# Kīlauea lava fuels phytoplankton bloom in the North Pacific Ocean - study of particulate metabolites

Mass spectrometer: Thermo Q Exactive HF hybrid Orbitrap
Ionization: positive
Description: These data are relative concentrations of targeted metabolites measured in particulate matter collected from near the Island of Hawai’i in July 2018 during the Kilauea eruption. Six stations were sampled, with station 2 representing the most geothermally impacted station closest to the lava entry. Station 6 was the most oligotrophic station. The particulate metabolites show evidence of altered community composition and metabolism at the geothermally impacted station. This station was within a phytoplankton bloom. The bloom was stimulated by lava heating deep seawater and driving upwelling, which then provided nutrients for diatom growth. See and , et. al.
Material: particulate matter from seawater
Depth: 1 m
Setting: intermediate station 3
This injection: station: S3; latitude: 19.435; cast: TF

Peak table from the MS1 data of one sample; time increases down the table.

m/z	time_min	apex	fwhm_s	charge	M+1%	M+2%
146.9614	0.53	3.6e5	3	-	-	-
165.9830	0.53	3.2e5	3	-	-	-
227.9829	0.53	2.9e5	3	-	-	-
354.0334	0.53	1.7e5	3	-	-	-
103.9560	0.53	1.4e5	3	-	-	-
123.9646	0.53	1.2e5	3	-	-	-
184.9611	0.53	8.7e4	3	-	-	-
217.9540	0.53	8.3e4	3	-	-	-
155.9908	0.53	8.3e4	3	-	-	-
207.9252	0.53	8.3e4	3	-	-	-
167.9821	0.53	7.0e4	3	-	-	-
209.9223	0.53	5.5e4	3	-	-	-
105.9542	0.53	5.0e4	3	-	-	-
113.0462	0.53	4.8e4	2	-	-	-
122.0195	0.54	3.7e5	3	-	-	-
127.9669	0.54	8.8e4	3	-	-	-
98.9847	0.54	6.6e4	3	-	-	-
222.1127	0.54	6.3e4	3	-	-	-
391.2846	0.54	4.7e4	2	-	-	-
144.0237	0.54	3.9e4	3	-	-	-
99.0921	0.54	3.6e4	2	-	-	-
150.0143	0.54	3.6e5	3	-	-	-
152.9950	0.54	2.4e5	3	-	-	-
183.9886	0.54	7.9e4	3	-	-	-
160.9870	0.54	5.0e4	3	-	-	-
214.1154	0.54	3.7e4	2	-	-	-
109.0228	0.55	2.5e5	3	-	-	-
178.1228	0.55	1.4e5	3	-	-	-
174.9947	0.55	9.9e4	3	-	-	-
151.0743	0.55	3.9e4	3	-	-	-
156.9841	0.55	3.6e5	3	-	-	-
196.0481	0.55	1.6e5	3	-	-	-
216.0965	0.55	1.3e5	3	-	-	-
139.9823	0.55	8.3e4	3	-	-	-
215.9801	0.55	7.7e4	3	-	-	-
293.9996	0.55	6.3e4	3	-	-	-
122.0370	0.55	5.9e4	3	-	-	-
184.0429	0.55	4.3e4	2	-	-	-
141.0547	0.55	4.1e4	2	-	-	-
445.1205	0.55	4.0e4	2	-	-	-
190.9670	0.55	3.6e4	2	-	-	-
286.9420	0.55	3.6e4	2	-	-	-
111.0808	0.56	3.9e5	3	-	-	-
96.0030	0.56	3.5e5	3	-	-	-
231.1164	0.56	2.6e5	3	-	-	-
213.9831	0.56	2.2e5	3	-	-	-
99.0446	0.56	2.0e5	4	-	-	-
109.1016	0.56	2.0e5	3	-	-	-
127.1120	0.56	1.4e5	3	-	-	-
171.1380	0.56	1.2e5	3	-	-	-
119.0899	0.56	1.2e5	3	-	-	-
198.0107	0.56	1.2e5	3	-	-	-
116.0709	0.56	1.1e5	3	-	-	-
137.0598	0.56	9.8e4	4	-	-	-
151.1119	0.56	8.8e4	3	-	-	-
168.9607	0.56	8.1e4	2	-	-	-
135.0442	0.56	8.0e4	3	-	-	-
196.0170	0.56	7.1e4	3	-	-	-
255.0112	0.56	6.6e4	3	-	-	-
104.0711	0.56	6.4e4	3	-	-	-
200.1467	0.56	5.3e4	3	-	-	-
149.0962	0.56	5.3e4	4	-	-	-
279.1594	0.56	5.0e4	2	-	-	-
231.0191	0.56	4.9e4	2	-	-	-
92.5228	0.56	4.7e4	2	-	-	-
137.1326	0.56	4.5e4	2	-	-	-
200.0077	0.56	4.4e4	2	-	-	-
144.1384	0.56	4.2e4	2	-	-	-
177.9725	0.56	3.7e4	2	-	-	-
115.0757	0.57	7.6e5	4	-	-	-
129.0912	0.57	7.3e5	4	-	-	-
101.0602	0.57	6.2e5	4	-	-	-
95.0190	0.57	4.2e5	3	-	-	-
143.1068	0.57	4.2e5	3	1	10	-
97.0653	0.57	4.1e5	4	-	-	-
113.0601	0.57	4.0e5	4	-	-	-
149.0235	0.57	3.9e5	3	-	-	-
127.0756	0.57	3.9e5	4	-	-	-
136.0217	0.57	3.6e5	4	-	-	-
139.1118	0.57	3.5e5	3	1	12	-
97.0289	0.57	2.9e5	4	-	-	-
113.0965	0.57	2.7e5	3	-	-	-
95.0861	0.57	2.5e5	3	-	-	-
100.1126	0.57	2.4e5	3	-	-	-
260.9540	0.57	1.9e5	3	-	-	-
111.0444	0.57	1.5e5	3	-	-	-
153.0911	0.57	1.4e5	3	-	-	-
135.0806	0.57	1.4e5	3	-	-	-
153.1275	0.57	1.3e5	3	-	-	-
177.0548	0.57	1.2e5	3	-	-	-
116.1073	0.57	1.2e5	2	-	-	-
237.9379	0.57	1.1e5	3	-	-	-
226.0533	0.57	9.6e4	3	-	-	-
216.0544	0.57	9.0e4	3	-	-	-
96.0530	0.57	8.8e4	3	-	-	-
199.1693	0.57	7.9e4	3	-	-	-
136.0758	0.57	7.9e4	3	-	-	-
185.1538	0.57	7.4e4	3	-	-	-
157.0861	0.57	7.2e4	3	-	-	-
123.0442	0.57	4.8e4	2	-	-	-
